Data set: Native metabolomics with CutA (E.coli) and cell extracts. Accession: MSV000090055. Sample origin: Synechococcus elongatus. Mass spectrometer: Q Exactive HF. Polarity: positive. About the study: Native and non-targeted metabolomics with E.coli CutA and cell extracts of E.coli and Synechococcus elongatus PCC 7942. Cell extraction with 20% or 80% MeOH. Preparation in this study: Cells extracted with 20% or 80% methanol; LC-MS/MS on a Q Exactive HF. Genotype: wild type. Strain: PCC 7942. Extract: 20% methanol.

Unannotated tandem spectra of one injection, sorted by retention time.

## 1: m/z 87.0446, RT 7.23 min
53.0028 <7.74> 55.0549 <10.83> 56.9655 <46.78> 59.0499 <18.41> 69.0705 <100.00> 75.0101 <5.08> 84.0152 <8.78> 87.0446 <87.01>

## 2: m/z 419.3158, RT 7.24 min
57.0706 <49.10> 71.0861 <100.00> 85.1017 <52.29> 149.0234 <86.13>

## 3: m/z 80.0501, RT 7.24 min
53.0029 <61.08> 53.9982 <11.92> 55.6827 <2.92> 56.3670 <2.81> 63.7682 <2.49> 75.5876 <2.84> 80.0500 <100.00>

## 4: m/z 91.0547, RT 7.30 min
57.9355 <20.03> 59.9308 <9.94> 65.0392 <19.85> 67.0642 <3.24> 70.8917 <4.33> 84.9462 <5.86> 88.0048 <51.51> 89.0023 <30.66> 91.0546 <100.00>

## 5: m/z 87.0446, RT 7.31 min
53.0027 <7.46> 55.0548 <9.95> 56.9655 <49.15> 59.0498 <16.43> 69.0705 <100.00> 84.0154 <10.40> 87.0446 <91.60>

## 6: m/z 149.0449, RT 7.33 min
65.0391 <16.04> 73.0474 <43.46> 75.0268 <25.75> 91.0578 <100.00> 93.0368 <35.33> 121.0285 <45.00> 121.0391 <18.36> 149.0447 <53.34>

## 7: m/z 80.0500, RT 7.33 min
53.0029 <64.84> 53.9979 <11.49> 80.0500 <100.00>

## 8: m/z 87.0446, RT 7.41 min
53.0028 <5.24> 55.0549 <12.78> 56.9655 <45.31> 59.0498 <17.43> 69.0705 <100.00> 75.0103 <4.07> 84.0155 <9.67> 87.0446 <88.43>

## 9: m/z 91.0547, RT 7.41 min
57.9354 <18.81> 59.9310 <8.86> 65.0392 <21.96> 69.0205 <3.34> 73.0474 <4.75> 74.9382 <4.10> 88.0047 <63.18> 89.0024 <38.50> 91.0546 <100.00>

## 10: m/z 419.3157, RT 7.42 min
57.0706 <50.83> 71.0861 <100.00> 85.1017 <51.27> 149.0235 <94.43> 167.0342 <4.46>

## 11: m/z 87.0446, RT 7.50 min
53.0028 <5.70> 55.0548 <9.03> 56.9655 <50.88> 59.0499 <18.38> 69.0706 <100.00> 84.0158 <6.52> 87.0446 <83.98>

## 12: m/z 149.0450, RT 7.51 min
65.0391 <16.04> 73.0473 <36.68> 75.0266 <31.36> 91.0579 <100.00> 93.0374 <57.56> 102.9997 <9.67> 121.0287 <47.78> 121.0387 <16.48> 149.0452 <41.55>

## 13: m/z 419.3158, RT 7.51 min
57.0706 <51.22> 71.0862 <100.00> 85.1017 <49.80> 149.0233 <74.41>

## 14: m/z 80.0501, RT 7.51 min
53.0029 <59.33> 53.9981 <13.45> 62.5077 <3.23> 80.0501 <100.00>

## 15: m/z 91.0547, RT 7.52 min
57.9355 <23.36> 59.9307 <8.64> 65.0393 <19.96> 75.9356 <3.68> 88.0048 <45.61> 89.0026 <31.37> 91.0546 <100.00>

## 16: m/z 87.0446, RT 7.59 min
53.0029 <4.52> 55.0549 <9.56> 56.9655 <45.83> 59.0498 <17.50> 69.0705 <100.00> 84.0155 <6.74> 87.0446 <78.37>

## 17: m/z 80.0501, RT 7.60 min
53.0029 <62.65> 53.9981 <10.60> 78.0094 <2.96> 80.0500 <100.00>

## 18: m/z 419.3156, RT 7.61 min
57.0706 <50.98> 71.0862 <100.00> 85.1017 <47.95> 149.0233 <91.75> 303.3161 <8.31>

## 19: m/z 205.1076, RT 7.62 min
153.0029 <11.72> 155.0190 <20.00> 171.0140 <100.00> 197.0660 <15.65>

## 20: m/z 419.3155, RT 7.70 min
57.0706 <48.10> 71.0862 <100.00> 85.1018 <44.90> 149.0234 <70.51>

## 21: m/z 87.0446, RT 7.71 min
53.0030 <4.69> 55.0549 <11.79> 56.9655 <45.43> 59.0499 <17.18> 69.0706 <100.00> 75.0103 <4.24> 84.0156 <7.26> 87.0446 <91.16>

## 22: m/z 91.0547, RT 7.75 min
55.0426 <3.64> 57.9356 <17.57> 59.9310 <8.74> 65.0393 <24.23> 88.0048 <45.78> 89.0025 <48.36> 91.0546 <100.00>

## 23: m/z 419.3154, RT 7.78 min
57.0706 <47.29> 71.0861 <100.00> 85.1017 <46.78> 149.0234 <95.46> 225.1845 <4.56>

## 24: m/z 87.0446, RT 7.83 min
53.0029 <6.51> 55.0548 <10.80> 56.9655 <48.95> 59.0499 <16.63> 67.0547 <4.07> 69.0705 <100.00> 75.0104 <7.62> 84.0155 <9.02> 87.0446 <81.20>

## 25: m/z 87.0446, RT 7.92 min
53.0029 <8.23> 55.0550 <11.96> 56.9655 <42.77> 59.0498 <17.66> 69.0705 <100.00> 84.0155 <5.39> 87.0446 <79.20>

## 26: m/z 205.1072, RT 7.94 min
153.0035 <9.59> 155.0190 <18.71> 171.0139 <100.00> 197.0659 <17.10>

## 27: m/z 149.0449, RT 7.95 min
65.0391 <11.40> 73.0476 <45.78> 75.0267 <28.76> 90.0953 <9.37> 91.0579 <100.00> 93.0374 <46.02> 121.0285 <62.49> 121.0386 <18.37> 149.0445 <55.35>

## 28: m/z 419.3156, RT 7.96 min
57.0705 <56.98> 71.0861 <100.00> 85.1017 <45.73> 149.0234 <80.62>

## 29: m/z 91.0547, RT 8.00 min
57.9354 <23.34> 59.9309 <9.48> 65.0393 <19.67> 74.9385 <5.91> 88.0048 <57.18> 89.0024 <37.18> 91.0546 <100.00>

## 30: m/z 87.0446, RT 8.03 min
53.0030 <4.82> 55.0549 <12.49> 56.9655 <52.98> 59.0499 <20.15> 69.0705 <100.00> 84.0154 <8.26> 87.0446 <96.34>

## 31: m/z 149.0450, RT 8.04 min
65.0393 <14.65> 73.0475 <39.94> 75.0267 <20.05> 91.0581 <100.00> 93.0374 <50.18> 93.0701 <16.67> 121.0287 <49.04> 121.0390 <12.16> 149.0451 <51.90>

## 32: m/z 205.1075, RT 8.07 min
153.0036 <10.05> 155.0189 <22.86> 171.0140 <100.00> 197.0662 <19.36>

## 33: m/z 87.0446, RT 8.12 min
53.0029 <6.38> 55.0549 <11.59> 56.9655 <41.63> 59.0498 <18.59> 69.0705 <100.00> 84.0155 <6.70> 87.0445 <88.67>

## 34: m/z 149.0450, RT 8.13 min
65.0392 <22.32> 73.0472 <35.24> 75.0268 <15.63> 79.9235 <7.86> 91.0580 <100.00> 93.0375 <46.66> 93.0701 <18.64> 121.0284 <45.95> 141.0380 <9.01> 149.0450 <50.71>

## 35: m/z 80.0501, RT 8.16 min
53.0029 <66.36> 53.9981 <11.13> 80.0500 <100.00>

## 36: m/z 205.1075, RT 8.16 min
153.0034 <9.44> 155.0191 <23.84> 171.0139 <100.00> 197.0662 <17.88>

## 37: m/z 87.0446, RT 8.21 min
53.0028 <6.58> 55.0549 <16.58> 56.9655 <49.56> 59.0499 <17.35> 69.0705 <100.00> 84.0154 <12.21> 87.0446 <90.72>

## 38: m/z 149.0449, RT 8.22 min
65.0393 <14.90> 73.0473 <35.88> 75.0267 <20.74> 91.0578 <100.00> 93.0374 <40.94> 121.0285 <32.93> 121.0391 <9.85> 149.0444 <41.09>

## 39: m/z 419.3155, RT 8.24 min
57.0706 <48.66> 71.0862 <100.00> 85.1017 <43.07> 149.0234 <85.74> 219.7813 <13.77>

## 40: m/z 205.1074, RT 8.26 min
153.0036 <9.91> 155.0192 <21.57> 171.0140 <100.00> 197.0660 <18.35>

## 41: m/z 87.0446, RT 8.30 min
53.0028 <6.28> 55.0548 <11.81> 56.9655 <40.04> 59.0498 <17.50> 69.0705 <100.00> 75.0103 <4.55> 84.0153 <6.38> 87.0446 <86.28>

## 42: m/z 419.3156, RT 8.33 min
57.0706 <56.79> 71.0861 <100.00> 85.1016 <41.11> 149.0234 <88.04> 219.7723 <16.61>

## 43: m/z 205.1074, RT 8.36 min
153.0031 <10.55> 155.0190 <23.27> 171.0140 <100.00> 197.0660 <17.92>

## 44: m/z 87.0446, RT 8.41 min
53.0029 <6.13> 55.0549 <12.37> 56.9655 <45.97> 59.0497 <19.92> 69.0705 <100.00> 84.0153 <8.34> 87.0445 <95.41>

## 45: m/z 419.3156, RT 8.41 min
57.0706 <55.57> 71.0862 <100.00> 85.1017 <46.00> 149.0234 <93.12> 221.9703 <10.57> 303.3309 <5.07>

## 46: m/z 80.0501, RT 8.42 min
52.0188 <3.30> 53.0029 <64.21> 53.9980 <10.91> 80.0500 <100.00>

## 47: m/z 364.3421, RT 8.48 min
57.0704 <6.59> 74.0970 <100.00>

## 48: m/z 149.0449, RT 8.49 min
65.0392 <30.11> 73.0473 <49.81> 75.0266 <34.04> 91.0578 <100.00> 93.0369 <43.92> 111.0450 <11.28> 121.0287 <99.81> 121.0382 <19.45> 149.0444 <56.25>

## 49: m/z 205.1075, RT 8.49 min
153.0034 <11.41> 155.0191 <23.66> 171.0140 <100.00> 197.0660 <17.69>

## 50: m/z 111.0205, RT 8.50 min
55.0548 <21.84> 69.0705 <24.52> 70.0657 <100.00> 88.0047 <58.77> 93.0705 <18.31> 97.0098 <38.42> 100.0119 <8.15>

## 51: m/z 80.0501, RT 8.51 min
53.0029 <67.38> 53.0391 <2.71> 53.9982 <11.35> 80.0501 <100.00>

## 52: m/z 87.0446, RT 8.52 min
53.0028 <5.20> 55.0550 <11.02> 56.9655 <44.68> 59.0498 <18.52> 69.0705 <100.00> 84.0151 <7.13> 87.0446 <94.43>

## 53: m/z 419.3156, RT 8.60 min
57.0706 <57.52> 71.0862 <100.00> 85.1018 <47.27> 149.0234 <89.60> 303.3210 <9.13>

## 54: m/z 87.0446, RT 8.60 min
53.0029 <6.41> 55.0549 <13.34> 56.9655 <38.18> 59.0499 <22.17> 69.0705 <100.00> 84.0152 <7.65> 87.0446 <80.96>

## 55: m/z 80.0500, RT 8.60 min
53.0029 <68.51> 53.9982 <11.63> 80.0500 <100.00>

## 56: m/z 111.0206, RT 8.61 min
55.0550 <15.09> 69.0704 <20.50> 70.0657 <100.00> 88.0048 <50.00> 97.0098 <46.39> 98.9340 <6.59>

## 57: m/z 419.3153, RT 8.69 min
57.0706 <59.67> 71.0861 <100.00> 85.1016 <55.47> 149.0234 <87.94> 303.3276 <7.29> 359.0774 <4.99>

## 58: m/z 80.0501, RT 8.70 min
53.0029 <68.60> 53.9980 <12.03> 80.0500 <100.00>

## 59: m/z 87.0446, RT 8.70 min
53.0029 <6.03> 55.0549 <11.91> 56.9655 <49.76> 59.0499 <15.39> 69.0705 <100.00> 84.0157 <6.98> 87.0445 <90.58>

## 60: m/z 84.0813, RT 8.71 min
53.0030 <14.39> 55.0551 <9.86> 56.0502 <18.59> 63.9098 <5.62> 74.9656 <5.62> 84.0813 <100.00>

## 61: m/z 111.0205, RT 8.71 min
55.0550 <16.33> 69.0704 <29.03> 70.0658 <100.00> 88.0048 <53.48> 97.0101 <34.80>

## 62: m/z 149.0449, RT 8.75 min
65.0392 <21.42> 73.0474 <37.76> 75.0267 <21.27> 91.0579 <100.00> 93.0374 <47.27> 111.0443 <10.31> 121.0289 <66.90> 121.0386 <15.10> 149.0440 <42.66>

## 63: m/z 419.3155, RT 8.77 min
57.0706 <50.78> 71.0862 <100.00> 85.1017 <46.07> 149.0234 <95.02> 219.7565 <7.82> 219.7827 <8.94>

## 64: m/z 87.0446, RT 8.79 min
53.0029 <7.20> 55.0550 <13.89> 56.9655 <36.96> 59.0498 <20.17> 69.0705 <100.00> 84.0156 <7.44> 87.0446 <89.89>

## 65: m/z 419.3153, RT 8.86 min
57.0706 <51.07> 71.0862 <100.00> 85.1017 <43.16> 149.0233 <74.66> 222.0269 <9.99>

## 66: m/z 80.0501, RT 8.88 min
53.0029 <56.25> 53.9981 <10.23> 57.1859 <2.57> 74.3359 <2.53> 80.0500 <100.00>

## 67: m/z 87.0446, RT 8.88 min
53.0028 <4.33> 55.0551 <15.60> 56.9655 <40.72> 59.0500 <16.32> 69.0705 <100.00> 84.0153 <8.38> 87.0446 <89.40>

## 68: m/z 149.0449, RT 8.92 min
65.0391 <27.11> 73.0474 <34.24> 75.0267 <24.35> 91.0580 <100.00> 93.0376 <40.84> 93.0705 <9.14> 111.0451 <8.45> 121.0285 <56.69> 121.0388 <15.19> 149.0446 <43.28>

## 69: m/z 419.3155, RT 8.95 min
57.0706 <53.42> 71.0862 <100.00> 85.1016 <45.17> 149.0234 <97.17> 221.2289 <7.55> 263.1748 <4.39> 378.1988 <4.07>

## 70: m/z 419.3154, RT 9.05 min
57.0706 <63.13> 71.0862 <100.00> 85.1017 <50.73> 149.0233 <98.68> 222.0217 <11.24>

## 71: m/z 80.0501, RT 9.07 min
53.0029 <57.32> 53.9981 <10.68> 66.0312 <2.44> 80.0500 <100.00>

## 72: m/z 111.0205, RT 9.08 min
55.0549 <24.94> 69.0705 <29.44> 70.0658 <100.00> 71.9425 <7.65> 88.0048 <57.12> 91.0554 <7.21> 93.0707 <8.73> 97.0100 <48.63> 103.0043 <7.12>

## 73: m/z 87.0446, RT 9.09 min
53.0028 <7.09> 55.0548 <13.75> 56.9655 <31.96> 59.0498 <18.86> 69.0705 <100.00> 84.0155 <6.07> 87.0445 <82.13>

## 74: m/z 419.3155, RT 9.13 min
57.0706 <49.80> 71.0862 <100.00> 85.1017 <44.87> 149.0234 <88.96>

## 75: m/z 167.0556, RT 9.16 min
79.0545 <55.83> 107.0861 <44.05> 108.9609 <32.64> 125.1071 <100.00> 145.1280 <32.10> 167.0550 <88.62>

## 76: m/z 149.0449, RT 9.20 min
65.0392 <20.28> 73.0473 <47.06> 75.0268 <27.12> 91.0578 <100.00> 93.0374 <51.37> 121.0287 <47.72> 121.0376 <9.79> 149.0444 <55.06>

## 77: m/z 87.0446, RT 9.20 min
53.0028 <6.57> 55.0548 <11.29> 56.9655 <38.31> 59.0499 <20.10> 69.0705 <100.00> 84.0152 <10.35> 87.0446 <98.24>

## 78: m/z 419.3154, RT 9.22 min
57.0707 <43.29> 71.0862 <100.00> 85.1018 <47.02> 149.0234 <94.04> 222.8357 <7.32>

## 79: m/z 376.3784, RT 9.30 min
57.0704 <13.46> 74.0970 <100.00> 161.8428 <4.10> 222.0311 <10.88>

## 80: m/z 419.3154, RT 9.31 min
57.0706 <52.49> 71.0861 <100.00> 85.1017 <46.58> 149.0234 <95.70>

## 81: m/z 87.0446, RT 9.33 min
53.0030 <8.37> 55.0549 <11.94> 56.9655 <31.81> 59.0499 <16.96> 69.0705 <97.02> 75.0104 <4.08> 84.0156 <6.02> 87.0446 <100.00>

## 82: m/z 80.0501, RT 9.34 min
53.0029 <54.74> 53.0394 <2.45> 53.9980 <10.81> 80.0500 <100.00>

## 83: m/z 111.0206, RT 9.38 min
55.0549 <25.56> 55.9901 <5.57> 69.0707 <31.67> 70.0657 <100.00> 80.9161 <6.73> 88.0047 <79.73> 93.0703 <13.20> 97.0099 <51.80>

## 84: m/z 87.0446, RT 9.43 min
53.0029 <6.90> 55.0549 <17.49> 56.9655 <34.84> 57.0341 <4.39> 59.0498 <20.61> 69.0705 <100.00> 84.0156 <4.17> 87.0446 <93.46>

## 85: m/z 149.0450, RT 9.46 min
65.0391 <18.13> 72.0611 <8.42> 73.0476 <45.72> 75.0268 <28.23> 91.0579 <100.00> 93.0374 <49.23> 121.0284 <44.48> 121.0392 <18.35> 139.9868 <9.74> 149.0443 <46.25>

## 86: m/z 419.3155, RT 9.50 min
57.0706 <49.22> 71.0862 <100.00> 85.1018 <47.41> 149.0234 <82.86> 303.3263 <10.36>

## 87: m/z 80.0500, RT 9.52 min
53.0029 <64.11> 53.9981 <11.56> 80.0500 <100.00>

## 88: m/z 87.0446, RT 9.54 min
53.0029 <5.00> 55.0549 <14.48> 56.9656 <30.25> 59.0498 <20.17> 69.0705 <100.00> 84.0154 <6.27> 87.0445 <92.72>

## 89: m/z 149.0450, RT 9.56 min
65.0394 <20.63> 73.0473 <39.45> 75.0267 <27.62> 89.0270 <8.46> 91.0578 <100.00> 93.0375 <50.20> 95.9263 <9.52> 121.0285 <53.97> 121.0389 <15.33> 149.0441 <49.33>

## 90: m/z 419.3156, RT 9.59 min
57.0706 <49.83> 71.0862 <100.00> 85.1017 <49.98> 149.0234 <88.96> 251.0468 <5.21> 303.3225 <9.58>

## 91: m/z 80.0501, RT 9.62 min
53.0029 <64.11> 53.0394 <2.88> 53.9981 <10.20> 80.0500 <100.00>

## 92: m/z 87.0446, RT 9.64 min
53.0029 <8.02> 55.0550 <16.91> 56.9655 <32.62> 59.0499 <20.87> 69.0705 <100.00> 87.0446 <98.10>

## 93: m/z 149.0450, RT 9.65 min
58.0661 <9.45> 65.0391 <13.79> 73.0473 <44.14> 75.0268 <24.24> 91.0579 <100.00> 93.0368 <41.40> 111.0432 <10.76> 121.0288 <46.20> 149.0448 <45.48>

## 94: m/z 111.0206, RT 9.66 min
55.0185 <10.07> 55.0550 <24.41> 69.0705 <34.49> 70.0658 <100.00> 88.0048 <78.64> 93.0704 <8.09> 97.0099 <44.42>

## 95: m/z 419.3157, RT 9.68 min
57.0706 <53.37> 71.0861 <100.00> 85.1017 <53.61> 149.0233 <87.55> 221.1572 <10.90>

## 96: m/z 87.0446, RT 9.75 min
53.0029 <5.82> 55.0549 <14.48> 56.9654 <26.64> 59.0499 <23.95> 69.0705 <100.00> 87.0445 <94.14>

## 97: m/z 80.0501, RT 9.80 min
53.0029 <55.86> 53.9982 <11.36> 80.0500 <100.00>

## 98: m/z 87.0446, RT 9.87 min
53.0029 <10.40> 55.0550 <19.97> 56.9655 <19.75> 59.0499 <23.77> 69.0705 <100.00> 87.0446 <96.14>

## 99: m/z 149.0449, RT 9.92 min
65.0392 <23.45> 73.0473 <40.31> 75.0268 <19.86> 91.0579 <100.00> 93.0369 <44.91> 93.0704 <18.86> 121.0286 <60.25> 121.0387 <17.15> 149.0447 <48.19>

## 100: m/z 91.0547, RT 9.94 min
57.9356 <5.15> 59.9160 <0.95> 59.9309 <2.62> 65.0392 <23.54> 80.8679 <1.00> 88.0047 <15.89> 89.0024 <10.80> 91.0547 <100.00>
